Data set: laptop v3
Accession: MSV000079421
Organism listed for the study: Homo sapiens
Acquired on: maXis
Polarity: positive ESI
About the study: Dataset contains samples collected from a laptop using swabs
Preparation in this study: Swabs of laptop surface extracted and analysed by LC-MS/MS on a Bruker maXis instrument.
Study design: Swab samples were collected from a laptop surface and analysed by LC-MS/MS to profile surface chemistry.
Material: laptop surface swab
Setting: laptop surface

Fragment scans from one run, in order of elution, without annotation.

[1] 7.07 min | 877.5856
58.9475 (3), 119.0858 (3), 137.0975 (3), 139.0708 (5), 142.0923 (3), 161.0997 (3), 175.1174 (3), 195.0151 (3), 286.9889 (3), 353.2226 (3), 375.1760 (3), 386.2141 (3), 386.7341 (3), 403.2385 (3), 407.2383 (3), 437.1528 (3), 437.2167 (3), 495.2871 (3), 533.3336 (3), 548.3575 (3), 595.3284 (4), 792.4853 (3), 812.0237 (3), 874.4938 (3), 874.5797 (3), 874.6869 (3), 875.5724 (4), 877.5848 (100)

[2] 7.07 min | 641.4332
95.0883 (3), 161.1022 (2), 257.2507 (3), 313.2058 (3), 323.2504 (3), 328.3148 (3), 337.2383 (4), 345.1973 (4), 376.6835 (3), 407.2642 (3), 437.3393 (9), 439.3467 (3), 453.3379 (3), 455.3534 (7), 491.6560 (3), 503.3506 (4), 581.3932 (3), 585.3846 (3), 606.9005 (4), 607.4017 (3), 622.6332 (3), 623.4323 (3), 625.4456 (3), 636.7196 (3), 638.3942 (3), 638.4385 (3), 639.4443 (7), 641.4361 (100)

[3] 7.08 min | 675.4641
95.0844 (7), 123.0482 (6), 146.0328 (7), 174.1005 (7), 184.0775 (11), 195.1123 (10), 233.1901 (6), 239.1768 (8), 240.1403 (7), 253.1749 (6), 293.1546 (6), 317.1704 (6), 324.6678 (8), 372.6727 (6), 401.2358 (7), 499.3892 (8), 517.3704 (7), 530.3253 (6), 559.3630 (6), 616.3736 (9), 617.5082 (6), 641.9210 (8), 642.4341 (10), 672.4368 (7), 673.4189 (12), 673.4632 (8), 673.5264 (10), 675.4649 (100)

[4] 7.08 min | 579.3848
105.0677 (12), 128.9519 (11), 133.0944 (11), 169.0500 (10), 177.1548 (10), 178.1248 (10), 195.1012 (9), 201.1272 (9), 215.0695 (11), 239.1214 (10), 263.0947 (12), 267.1192 (11), 268.1114 (10), 269.1432 (12), 270.0850 (9), 295.1513 (9), 305.2599 (10), 309.2132 (10), 313.2961 (9), 339.2864 (13), 347.2480 (9), 392.9611 (10), 463.3178 (9), 536.4011 (10), 576.3698 (18), 576.4274 (11), 577.4058 (22), 579.3860 (100)

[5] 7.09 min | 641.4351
99.0792 (2), 164.9460 (3), 197.0864 (3), 317.1776 (4), 319.2227 (2), 319.2511 (3), 345.1977 (3), 346.2156 (2), 348.1672 (3), 366.2091 (2), 373.2522 (3), 388.2524 (3), 409.3452 (3), 454.3466 (3), 455.2922 (2), 455.3505 (4), 483.3733 (2), 511.3781 (2), 571.4080 (3), 574.4971 (2), 603.4508 (2), 606.3969 (4), 607.3871 (3), 632.7861 (2), 638.4401 (4), 639.4037 (6), 639.4424 (9), 641.4331 (100)

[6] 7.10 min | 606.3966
97.9837 (6), 157.1014 (6), 164.9281 (5), 184.1273 (6), 187.1427 (8), 196.1273 (5), 283.1409 (5), 283.2568 (7), 288.7768 (7), 305.1803 (12), 321.2011 (5), 340.2831 (7), 365.2812 (6), 393.3392 (5), 396.6709 (6), 409.3394 (5), 415.2362 (5), 437.3395 (9), 517.2994 (6), 521.3954 (6), 539.3889 (5), 547.3619 (7), 580.2932 (6), 581.3373 (7), 603.4075 (21), 604.3903 (14), 604.4243 (19), 606.3946 (100)

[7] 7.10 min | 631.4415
165.0891 (5), 167.0417 (6), 193.1228 (6), 205.1145 (6), 226.9506 (6), 233.0846 (7), 259.1773 (7), 279.2030 (6), 289.1843 (5), 313.1998 (8), 317.1685 (8), 333.1686 (7), 389.2484 (9), 409.2165 (6), 445.2807 (6), 447.2984 (9), 464.3123 (7), 503.3129 (7), 505.3375 (6), 515.3713 (11), 563.3688 (6), 563.4217 (6), 621.4150 (11), 628.4117 (13), 628.9118 (10), 629.4084 (12), 629.4254 (18), 631.4368 (100)

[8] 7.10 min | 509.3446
107.0850 (13), 107.1076 (9), 109.1007 (12), 168.8973 (11), 173.0994 (10), 183.0253 (9), 186.1430 (12), 189.1229 (10), 195.1010 (9), 197.0766 (27), 197.1395 (11), 199.1044 (10), 202.1350 (9), 213.1140 (10), 215.1004 (12), 231.1476 (9), 253.1557 (13), 257.2507 (9), 313.2716 (19), 314.2715 (14), 316.1144 (9), 319.2276 (9), 339.6781 (11), 362.2433 (10), 416.1525 (9), 491.8539 (9), 507.3206 (13), 509.3423 (100)

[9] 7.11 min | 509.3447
109.0611 (10), 119.0943 (10), 121.1145 (10), 131.0807 (10), 141.0935 (12), 142.0802 (10), 145.0968 (12), 149.1010 (13), 165.1579 (10), 193.0535 (11), 193.1945 (9), 197.0744 (26), 197.1002 (11), 199.0901 (10), 244.7968 (13), 245.1454 (10), 249.1496 (10), 253.1060 (20), 265.1333 (10), 273.1880 (12), 313.2697 (16), 395.2895 (11), 399.1854 (10), 447.2630 (11), 467.3502 (18), 507.3315 (15), 507.3481 (13), 509.3441 (100)

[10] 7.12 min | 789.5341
50.9910 (3), 107.0849 (3), 117.0868 (3), 167.0696 (3), 184.0762 (4), 199.1098 (3), 209.0460 (3), 227.1349 (3), 303.1436 (4), 319.1808 (3), 321.3006 (3), 345.2343 (3), 359.2101 (3), 361.2358 (3), 396.0727 (3), 507.2729 (7), 509.2796 (4), 531.3917 (4), 554.2732 (3), 589.3300 (3), 756.1642 (3), 785.5555 (7), 786.0461 (11), 786.5547 (4), 787.0328 (4), 787.4915 (3), 787.5335 (4), 789.5321 (100)

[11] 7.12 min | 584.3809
123.1136 (5), 133.1010 (6), 135.0097 (5), 137.0577 (5), 149.1327 (5), 182.1491 (5), 192.1566 (6), 225.1403 (5), 262.1177 (5), 302.1472 (5), 306.2119 (5), 317.1839 (10), 322.3458 (5), 359.2666 (5), 413.2486 (7), 421.2551 (11), 422.2674 (5), 431.3051 (7), 473.3234 (5), 553.6600 (5), 565.4207 (6), 566.3965 (8), 573.2532 (5), 581.2941 (5), 581.4034 (16), 581.4451 (6), 582.4097 (8), 584.3784 (100)

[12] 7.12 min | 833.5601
136.0932 (16), 146.9784 (14), 172.1404 (16), 184.0759 (18), 185.0727 (13), 189.0899 (14), 193.1171 (14), 279.1462 (17), 283.0302 (14), 291.1909 (12), 306.1423 (13), 329.2155 (13), 348.2559 (12), 422.3450 (15), 447.2729 (13), 450.3256 (16), 470.6707 (15), 484.2796 (15), 503.3420 (13), 517.3633 (12), 533.3328 (14), 573.4293 (15), 577.5462 (17), 647.4510 (17), 794.7636 (13), 829.5490 (19), 831.5815 (19), 833.5549 (100)

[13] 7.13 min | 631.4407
115.0792 (8), 197.1228 (8), 233.1576 (8), 235.1249 (14), 255.1749 (8), 262.7556 (8), 291.1942 (11), 313.2021 (11), 338.2755 (8), 389.2513 (20), 413.3779 (10), 423.3223 (11), 441.3286 (12), 449.2990 (9), 455.3740 (13), 460.2739 (10), 505.3469 (18), 545.3487 (9), 562.3654 (10), 563.3856 (10), 589.3465 (27), 621.4180 (10), 628.3859 (10), 628.4214 (29), 629.4130 (28), 629.4200 (27), 629.8924 (8), 631.4388 (100)

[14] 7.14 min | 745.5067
156.9793 (3), 163.0767 (4), 169.0922 (3), 170.9607 (5), 177.0990 (4), 185.8880 (3), 192.0438 (4), 219.0625 (4), 233.0805 (6), 296.1596 (3), 307.1769 (3), 334.7520 (3), 337.1138 (4), 392.3459 (4), 401.2339 (4), 421.3244 (3), 434.2675 (4), 445.2482 (5), 453.3695 (3), 463.2513 (6), 483.3615 (3), 556.2886 (4), 605.2448 (5), 675.4715 (4), 742.4885 (4), 743.4958 (7), 743.5915 (4), 745.5067 (100)

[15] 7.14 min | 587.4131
86.9847 (9), 117.0718 (10), 136.0794 (11), 145.1011 (18), 171.0647 (9), 175.1777 (10), 214.1429 (10), 219.0507 (9), 223.1013 (11), 239.2595 (8), 243.1570 (9), 261.1016 (12), 261.1427 (13), 271.1543 (9), 275.1672 (9), 294.1917 (9), 317.1813 (13), 318.1776 (9), 415.2726 (10), 520.3477 (9), 523.3914 (9), 525.3539 (9), 528.3301 (10), 558.6362 (9), 584.3877 (27), 584.8770 (13), 585.3767 (21), 587.4141 (100)

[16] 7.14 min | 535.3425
49.9625 (16), 93.9437 (14), 107.0891 (14), 166.9800 (12), 174.1344 (16), 187.1482 (12), 188.1561 (14), 207.1502 (13), 211.0896 (12), 211.1474 (14), 239.9398 (15), 251.0592 (12), 268.0004 (12), 275.1672 (14), 277.0739 (12), 283.1543 (14), 294.2258 (15), 302.2132 (13), 343.1466 (12), 381.3170 (16), 475.3116 (18), 475.3573 (14), 521.3597 (12), 521.4052 (12), 532.3700 (18), 533.2998 (14), 533.3685 (22), 535.3406 (100)

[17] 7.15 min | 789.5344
113.0850 (9), 125.9569 (9), 127.0798 (9), 137.1369 (8), 149.1005 (9), 166.1306 (8), 227.0512 (9), 247.1017 (13), 251.0970 (8), 259.1740 (9), 289.1452 (9), 336.1761 (9), 359.2896 (9), 389.1227 (9), 402.2390 (8), 485.3225 (10), 628.5213 (9), 673.4316 (9), 685.4986 (10), 727.9224 (9), 785.5410 (24), 786.0564 (31), 786.5566 (30), 786.7847 (8), 787.0374 (21), 787.4686 (9), 787.5361 (11), 789.5303 (100)

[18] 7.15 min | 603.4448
119.0893 (11), 145.0874 (6), 147.0793 (14), 147.1236 (7), 157.0989 (6), 173.1308 (9), 201.1280 (9), 219.1352 (7), 228.1371 (19), 229.1293 (10), 246.1499 (19), 256.1367 (13), 274.1428 (19), 275.1511 (11), 305.1637 (7), 331.1887 (13), 370.2014 (8), 401.2360 (7), 430.2213 (9), 482.3256 (7), 491.2529 (7), 532.3212 (7), 536.3222 (7), 542.3427 (18), 557.3585 (9), 558.0864 (7), 601.3763 (8), 603.4438 (100)

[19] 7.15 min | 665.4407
161.1347 (4), 166.1024 (4), 175.1435 (5), 200.1608 (5), 209.0951 (4), 230.1178 (4), 235.0885 (4), 273.0339 (4), 278.1274 (6), 279.1863 (5), 295.9167 (4), 307.2222 (5), 320.2075 (4), 333.2293 (5), 351.1978 (5), 366.1330 (5), 369.1975 (4), 413.2815 (5), 437.3436 (5), 449.3111 (5), 451.2815 (5), 477.3319 (10), 478.3301 (9), 562.8743 (4), 645.4321 (4), 647.4338 (7), 663.4416 (13), 665.4396 (100)

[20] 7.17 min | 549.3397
93.0650 (13), 109.0675 (14), 120.0860 (15), 125.0903 (13), 145.0946 (14), 161.0591 (20), 166.1306 (14), 173.1491 (13), 190.0950 (13), 207.0671 (21), 219.1360 (13), 224.1034 (14), 235.1272 (16), 236.1306 (14), 258.1425 (14), 265.0720 (33), 276.1614 (21), 280.2773 (13), 290.1368 (16), 325.0903 (32), 377.1939 (23), 437.2150 (38), 457.2860 (14), 489.3133 (56), 490.3163 (25), 491.3286 (16), 547.3614 (50), 549.3374 (100)

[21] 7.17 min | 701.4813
68.8975 (4), 137.0974 (4), 164.0762 (4), 184.0725 (11), 209.1315 (5), 233.0733 (6), 233.1230 (5), 260.1289 (7), 313.2816 (5), 317.1812 (5), 338.2319 (4), 363.2065 (5), 401.2335 (7), 403.2436 (8), 405.2509 (5), 419.2303 (6), 443.2771 (5), 455.3193 (5), 463.3025 (5), 480.2799 (4), 521.2917 (4), 588.4025 (4), 632.4459 (5), 643.4213 (4), 644.4249 (6), 657.4478 (4), 699.4534 (11), 701.4815 (100)

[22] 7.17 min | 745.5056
103.0170 (12), 107.1426 (12), 125.0970 (21), 136.0887 (11), 149.0786 (12), 177.0937 (11), 191.1108 (12), 199.1125 (11), 218.0835 (21), 220.1380 (11), 221.0977 (13), 243.0671 (12), 306.2470 (12), 337.1101 (11), 356.2842 (12), 367.1953 (13), 388.9776 (13), 402.2395 (12), 409.2621 (12), 445.2513 (13), 447.2719 (11), 490.2719 (11), 677.5404 (15), 721.7335 (11), 741.5463 (13), 742.4854 (14), 743.5081 (35), 745.5073 (100)

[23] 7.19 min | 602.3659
63.9551 (15), 95.0843 (18), 111.0430 (15), 121.0314 (17), 157.0957 (15), 160.0915 (15), 201.1263 (23), 202.1576 (18), 228.1357 (37), 229.1215 (24), 246.1412 (30), 247.1493 (29), 250.1326 (16), 251.1348 (25), 256.1339 (47), 263.1266 (25), 274.1421 (33), 292.1536 (16), 330.1942 (14), 370.1973 (31), 373.2137 (16), 432.2517 (18), 482.3253 (32), 491.2731 (22), 542.3447 (26), 557.4148 (15), 600.4173 (20), 602.3622 (100)

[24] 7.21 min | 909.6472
130.8648 (4), 143.0873 (3), 184.0746 (3), 193.0954 (3), 211.1021 (3), 227.1273 (3), 283.0155 (3), 285.1927 (3), 301.2360 (3), 317.2152 (3), 369.2282 (3), 379.1343 (3), 449.2495 (3), 454.2808 (4), 459.3171 (3), 481.3538 (3), 537.3687 (3), 549.3508 (3), 587.7714 (3), 613.4008 (4), 664.4473 (4), 705.4636 (4), 718.3512 (3), 845.5868 (3), 849.5003 (4), 905.5758 (5), 907.5945 (7), 909.6479 (100)

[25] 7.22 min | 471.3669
49.0768 (4), 97.0678 (5), 98.9171 (4), 101.0566 (4), 108.0441 (6), 109.0988 (5), 121.0644 (4), 123.0757 (4), 123.1210 (5), 127.0373 (4), 135.0007 (3), 171.0441 (6), 171.1143 (4), 187.1484 (4), 191.0450 (4), 191.1797 (4), 239.2290 (3), 261.1855 (4), 275.2665 (3), 287.0764 (4), 317.0877 (4), 327.2059 (3), 330.1224 (6), 349.2816 (4), 406.2615 (3), 438.3552 (4), 469.3411 (3), 471.3610 (100)

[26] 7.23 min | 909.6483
99.0556 (3), 128.0615 (3), 146.1026 (3), 201.1244 (3), 211.1420 (4), 236.1022 (4), 249.1088 (5), 254.9373 (3), 263.1335 (3), 269.1740 (3), 280.2776 (3), 310.8828 (4), 334.1815 (3), 409.1688 (3), 475.2586 (3), 513.3531 (3), 563.3989 (6), 600.4511 (4), 635.1502 (3), 807.5535 (3), 827.5504 (3), 899.6053 (4), 905.5716 (3), 905.5958 (5), 907.5943 (4), 907.6461 (6), 908.1247 (4), 909.6492 (100)

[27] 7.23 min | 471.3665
95.0476 (8), 105.0698 (10), 107.0913 (10), 129.0694 (10), 134.9777 (10), 147.1114 (10), 149.1298 (10), 151.9601 (9), 158.1002 (8), 161.0921 (8), 173.1311 (12), 196.1442 (8), 241.1968 (9), 246.2557 (11), 249.2291 (8), 261.1363 (10), 263.1657 (8), 271.2333 (8), 303.1270 (9), 311.0967 (9), 315.2315 (8), 320.2222 (10), 354.1897 (9), 355.0659 (9), 358.2321 (10), 362.6753 (12), 408.3325 (9), 471.3618 (100)

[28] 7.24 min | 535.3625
95.0837 (10), 97.0902 (8), 105.0698 (8), 106.1304 (9), 125.1171 (10), 159.0743 (9), 163.1151 (19), 183.0659 (9), 189.1122 (10), 233.1173 (9), 245.1429 (8), 252.1383 (8), 252.8113 (9), 261.1791 (9), 267.1258 (8), 269.2262 (10), 277.1438 (9), 283.1475 (9), 317.2118 (10), 323.1897 (11), 433.3031 (10), 441.9725 (9), 493.3301 (20), 494.3214 (18), 517.3487 (11), 532.3723 (10), 533.3831 (26), 535.3625 (100)

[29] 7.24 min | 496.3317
48.0761 (20), 109.1002 (22), 111.0788 (16), 123.1167 (18), 125.0971 (18), 133.1014 (16), 135.1192 (18), 163.1125 (21), 169.1251 (20), 193.1535 (16), 227.1319 (36), 248.1347 (19), 251.2455 (20), 294.0865 (16), 304.3192 (17), 312.2517 (18), 313.2748 (30), 353.2921 (17), 381.2722 (24), 423.2742 (20), 434.9978 (16), 435.3214 (16), 437.3276 (16), 455.3454 (16), 456.3304 (16), 493.3471 (22), 494.7667 (17), 496.3383 (100)

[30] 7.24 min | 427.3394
95.0864 (9), 105.0657 (7), 121.1016 (7), 135.0817 (8), 135.1140 (8), 146.0233 (6), 159.1320 (10), 161.1293 (11), 162.1539 (9), 167.0291 (6), 171.1248 (8), 187.1430 (7), 188.1673 (7), 189.1287 (6), 200.1161 (8), 203.1458 (8), 205.9986 (6), 247.2427 (7), 259.1488 (8), 269.2034 (8), 285.6968 (7), 289.2098 (9), 291.1984 (6), 299.2033 (6), 310.1889 (6), 332.1924 (6), 425.3150 (6), 427.3397 (100)

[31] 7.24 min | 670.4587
105.0718 (4), 175.1516 (4), 193.1314 (4), 211.0928 (4), 246.8052 (5), 247.2396 (4), 251.1351 (4), 261.1663 (4), 267.1193 (4), 271.2693 (4), 315.2015 (5), 330.1514 (4), 335.1965 (4), 352.2239 (6), 354.2608 (4), 513.3680 (5), 528.3170 (5), 554.3401 (4), 567.3991 (4), 601.3746 (5), 605.4365 (5), 635.3858 (4), 651.5017 (5), 667.0026 (4), 667.4761 (12), 668.4416 (8), 668.4898 (13), 670.4551 (100)

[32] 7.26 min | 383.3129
94.0749 (15), 101.9762 (11), 109.0655 (14), 112.9899 (12), 129.0783 (12), 132.9980 (11), 142.9588 (14), 143.9758 (10), 145.0013 (12), 153.0011 (11), 154.9702 (14), 162.0981 (12), 162.9296 (13), 165.0968 (14), 169.0060 (10), 170.9738 (11), 172.9612 (11), 173.9902 (12), 176.9845 (12), 183.0523 (11), 191.0032 (11), 200.0371 (15), 209.0693 (11), 210.9886 (14), 228.0683 (11), 327.2261 (16), 338.1443 (11), 383.3128 (100)

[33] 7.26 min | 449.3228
111.0766 (9), 117.0697 (12), 119.0865 (10), 124.0893 (10), 133.1035 (11), 136.0517 (9), 147.0824 (12), 153.0823 (11), 161.1299 (9), 168.1101 (11), 181.0989 (8), 187.1496 (9), 189.1672 (10), 194.1024 (12), 198.0508 (11), 201.1601 (10), 252.1822 (9), 255.1435 (13), 279.2364 (13), 283.2415 (13), 382.2147 (10), 382.2964 (11), 384.3170 (10), 389.2917 (9), 394.3655 (11), 447.2763 (9), 447.3730 (9), 449.3255 (100)

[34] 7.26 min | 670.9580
63.9679 (5), 129.0579 (4), 140.1128 (4), 157.0865 (5), 244.1691 (5), 269.2619 (5), 275.2762 (5), 343.2241 (6), 345.1979 (5), 362.2548 (4), 369.1606 (4), 375.1434 (4), 403.2705 (5), 419.2414 (5), 434.2139 (4), 481.3690 (5), 595.3402 (4), 603.3820 (4), 635.4381 (4), 655.4830 (5), 667.4760 (9), 668.4547 (6), 668.5148 (7), 668.6157 (6), 668.7534 (4), 669.3100 (4), 669.4574 (11), 670.9580 (100)

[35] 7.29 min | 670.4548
95.0921 (2), 151.0786 (2), 155.1013 (2), 164.0813 (2), 267.1546 (2), 275.1968 (2), 335.2141 (2), 365.1303 (2), 389.2693 (2), 401.2259 (4), 427.3607 (2), 455.7393 (2), 479.7570 (2), 483.3625 (3), 503.3272 (2), 523.3658 (2), 601.3576 (2), 615.4200 (2), 640.3215 (2), 661.8910 (2), 667.4534 (3), 667.4860 (6), 667.5922 (3), 668.3875 (2), 668.4348 (5), 668.4849 (4), 668.5233 (3), 670.4545 (100)

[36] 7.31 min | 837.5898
107.0890 (4), 141.0558 (4), 159.1192 (5), 184.0697 (7), 184.0921 (4), 203.1653 (4), 233.0804 (4), 235.1677 (4), 243.1352 (4), 313.2737 (6), 376.0583 (4), 396.2826 (4), 453.2465 (4), 479.2953 (5), 495.3732 (7), 497.3241 (4), 521.3531 (5), 523.3638 (4), 524.3545 (6), 629.4835 (5), 688.4952 (4), 705.5206 (5), 777.6021 (5), 785.5464 (4), 833.5466 (5), 834.5378 (6), 835.5654 (8), 837.5881 (100)

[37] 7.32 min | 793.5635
110.9194 (3), 151.1079 (3), 184.0696 (5), 211.0924 (3), 213.1226 (3), 221.0801 (3), 325.2049 (3), 365.1404 (3), 388.2444 (3), 403.2324 (3), 424.1494 (3), 435.2806 (3), 467.4108 (3), 483.2783 (3), 485.2844 (4), 486.3081 (3), 616.4056 (3), 616.5219 (3), 659.3557 (3), 668.4460 (3), 674.4534 (3), 675.4326 (4), 769.4500 (3), 778.3898 (3), 789.4777 (3), 789.5479 (5), 791.5326 (5), 793.5616 (100)

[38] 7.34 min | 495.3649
91.0595 (8), 109.0590 (6), 125.0946 (7), 133.0597 (6), 160.9908 (7), 179.0970 (6), 183.1021 (11), 194.0965 (8), 195.0979 (6), 217.1445 (6), 229.1863 (6), 239.0962 (9), 240.1224 (7), 251.1817 (6), 307.1834 (6), 313.2695 (11), 335.2630 (6), 340.1798 (6), 363.1743 (7), 381.2655 (11), 382.2753 (10), 393.8633 (6), 469.3298 (6), 471.4604 (6), 477.3421 (8), 493.3384 (9), 493.8176 (8), 495.3648 (100)

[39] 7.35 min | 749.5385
124.0780 (2), 135.1099 (3), 151.0784 (2), 163.1095 (3), 191.1137 (2), 243.0606 (2), 263.2295 (2), 266.7319 (3), 273.1584 (2), 297.1353 (2), 309.2117 (2), 319.1973 (2), 321.2612 (2), 325.2118 (2), 351.2182 (2), 374.2242 (2), 433.2232 (2), 505.3394 (4), 534.3986 (2), 535.3425 (2), 663.8614 (2), 684.5348 (2), 709.9796 (2), 745.5239 (3), 745.5726 (2), 747.4771 (3), 747.5180 (6), 749.5370 (100)

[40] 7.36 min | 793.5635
135.1160 (17), 176.0999 (15), 184.0763 (14), 217.1884 (15), 225.0776 (16), 277.1827 (15), 285.1752 (15), 290.1397 (15), 309.1767 (14), 323.1316 (14), 347.1026 (15), 375.2520 (14), 382.2956 (23), 389.2909 (14), 417.2316 (16), 449.3228 (39), 450.3177 (17), 453.3350 (22), 461.3106 (22), 503.2570 (15), 549.3799 (17), 679.4522 (15), 737.4414 (17), 775.4881 (15), 790.5091 (15), 791.4682 (32), 791.5524 (30), 793.5572 (100)

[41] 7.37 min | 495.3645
111.0431 (6), 120.9505 (5), 123.0834 (5), 145.0180 (5), 148.0486 (6), 154.0087 (6), 184.0922 (6), 193.1201 (5), 205.0857 (5), 208.9974 (6), 209.1526 (5), 261.1403 (5), 265.1337 (5), 279.0137 (5), 281.0869 (7), 282.0278 (6), 331.2105 (5), 336.2382 (6), 346.9180 (6), 376.8878 (6), 381.2756 (8), 384.9565 (6), 406.7784 (5), 439.3069 (6), 463.8368 (5), 492.8468 (7), 493.3479 (10), 495.3615 (100)

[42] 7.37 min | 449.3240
137.8785 (5), 167.0700 (4), 172.1067 (5), 173.2251 (7), 177.0064 (4), 177.8249 (5), 193.0917 (5), 199.0258 (4), 201.0508 (5), 205.1230 (5), 261.1049 (6), 262.2436 (5), 280.2607 (4), 287.0391 (4), 385.1945 (4), 391.2951 (4), 410.3074 (4), 413.3380 (4), 414.3979 (4), 414.4546 (6), 422.4069 (5), 427.7448 (5), 429.3709 (4), 435.3250 (6), 446.3724 (5), 447.2701 (6), 447.3145 (4), 449.3231 (100)

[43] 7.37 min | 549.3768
81.0741 (6), 121.1037 (3), 179.1053 (4), 187.7717 (4), 189.1312 (5), 203.9087 (4), 209.0849 (4), 211.0889 (9), 233.1079 (4), 240.1586 (4), 242.7852 (4), 245.1177 (4), 262.2630 (4), 265.1110 (5), 267.1228 (4), 321.2547 (4), 339.3031 (5), 341.2963 (4), 386.1825 (4), 398.3996 (4), 407.2679 (6), 433.6587 (3), 461.3092 (4), 489.3478 (4), 489.9814 (4), 537.7094 (4), 547.3587 (26), 549.3767 (100)

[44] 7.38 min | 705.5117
105.0758 (2), 108.0936 (1), 119.0879 (2), 146.0904 (2), 149.1515 (2), 184.0726 (2), 184.1111 (1), 186.9742 (1), 233.0789 (2), 237.1542 (1), 289.0912 (2), 329.1689 (1), 341.2412 (1), 346.1650 (2), 355.1479 (1), 355.2304 (1), 364.1837 (2), 378.2324 (2), 388.1702 (1), 404.2533 (2), 433.2737 (1), 467.3768 (2), 571.3615 (2), 698.2194 (2), 702.4967 (2), 703.4609 (3), 703.4758 (3), 705.5099 (100)

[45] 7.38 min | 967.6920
105.0717 (3), 137.0741 (3), 146.0808 (3), 158.0750 (3), 158.9674 (3), 213.1053 (3), 224.0737 (3), 226.9464 (3), 257.8632 (3), 344.1936 (3), 367.2259 (3), 387.2266 (3), 414.1956 (3), 440.3514 (4), 441.3451 (3), 468.2843 (3), 537.3729 (3), 580.3699 (3), 619.3323 (4), 641.8374 (3), 713.4291 (4), 773.5214 (3), 810.5956 (4), 946.2079 (3), 965.6321 (3), 965.6492 (4), 966.0872 (3), 967.6914 (100)

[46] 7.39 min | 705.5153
105.0720 (4), 121.0646 (2), 123.0263 (2), 129.9861 (2), 149.0596 (2), 161.1024 (2), 184.0755 (4), 191.0453 (2), 226.9518 (2), 233.0750 (2), 249.1038 (3), 305.1700 (2), 343.1585 (2), 366.1402 (4), 377.1975 (3), 391.2409 (2), 398.3172 (2), 499.4077 (2), 505.3596 (2), 517.8436 (2), 521.3021 (2), 571.3618 (3), 687.4727 (3), 690.4816 (2), 702.4695 (4), 703.4534 (4), 703.5134 (3), 705.5126 (100)

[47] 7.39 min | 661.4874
108.0484 (1), 124.1250 (1), 133.1038 (2), 145.0950 (1), 149.0280 (2), 163.1127 (1), 177.0942 (2), 199.0347 (1), 221.0779 (1), 249.0939 (2), 249.1052 (1), 286.1275 (1), 315.1613 (1), 317.1838 (1), 361.2318 (2), 389.2336 (2), 407.2247 (1), 411.2595 (1), 432.2901 (1), 499.3766 (1), 503.3269 (2), 512.0766 (1), 552.8903 (1), 598.4216 (1), 658.4269 (1), 659.4553 (4), 659.9661 (1), 661.4873 (100)

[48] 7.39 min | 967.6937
117.1001 (2), 165.0869 (2), 209.1330 (3), 216.9373 (2), 228.1288 (2), 229.1963 (2), 252.8811 (4), 294.2744 (2), 346.1747 (2), 350.2119 (2), 377.1859 (2), 431.3438 (3), 449.3287 (10), 450.3239 (4), 451.2828 (2), 466.2737 (2), 480.4075 (2), 499.3751 (3), 517.3459 (3), 521.3566 (2), 563.5930 (2), 605.3468 (2), 699.4090 (2), 881.9203 (2), 884.5798 (2), 964.6368 (4), 965.6237 (5), 967.6931 (100)

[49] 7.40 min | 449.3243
60.0459 (7), 61.9969 (7), 98.9528 (8), 119.0860 (7), 147.0537 (8), 151.0742 (6), 157.1018 (6), 157.9829 (6), 160.9611 (7), 161.0620 (6), 161.9972 (6), 164.0767 (6), 175.1440 (7), 176.1111 (8), 185.1004 (8), 196.9836 (9), 202.1638 (7), 216.1472 (7), 222.1050 (8), 229.1662 (6), 286.7872 (7), 308.3813 (7), 310.2068 (8), 321.2233 (7), 342.1242 (7), 431.3108 (6), 447.3500 (7), 449.3235 (100)

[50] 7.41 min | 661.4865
149.0958 (2), 163.1100 (1), 187.1511 (1), 189.1341 (1), 201.1666 (2), 245.2283 (2), 249.1631 (2), 261.1534 (1), 305.1693 (2), 319.2230 (1), 322.2394 (1), 335.1813 (2), 351.2961 (1), 361.1864 (2), 361.2328 (4), 379.2102 (2), 413.3627 (1), 432.0456 (1), 464.3513 (2), 549.2437 (2), 597.5309 (2), 598.4031 (2), 625.5543 (2), 658.4461 (2), 659.4431 (4), 659.4920 (3), 659.6732 (1), 661.4873 (100)

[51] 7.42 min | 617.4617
95.0903 (1), 149.1322 (1), 163.0744 (1), 184.0951 (1), 186.0076 (1), 186.1758 (1), 187.1494 (1), 203.0168 (2), 253.1876 (1), 259.1328 (1), 307.1215 (1), 317.1726 (2), 319.1892 (2), 336.3005 (1), 337.1032 (1), 359.2599 (1), 361.1998 (1), 362.3080 (1), 363.2321 (2), 366.2285 (1), 385.3041 (1), 529.4235 (1), 545.4985 (1), 598.0414 (1), 601.4376 (1), 614.3940 (1), 615.4236 (3), 617.4603 (100)
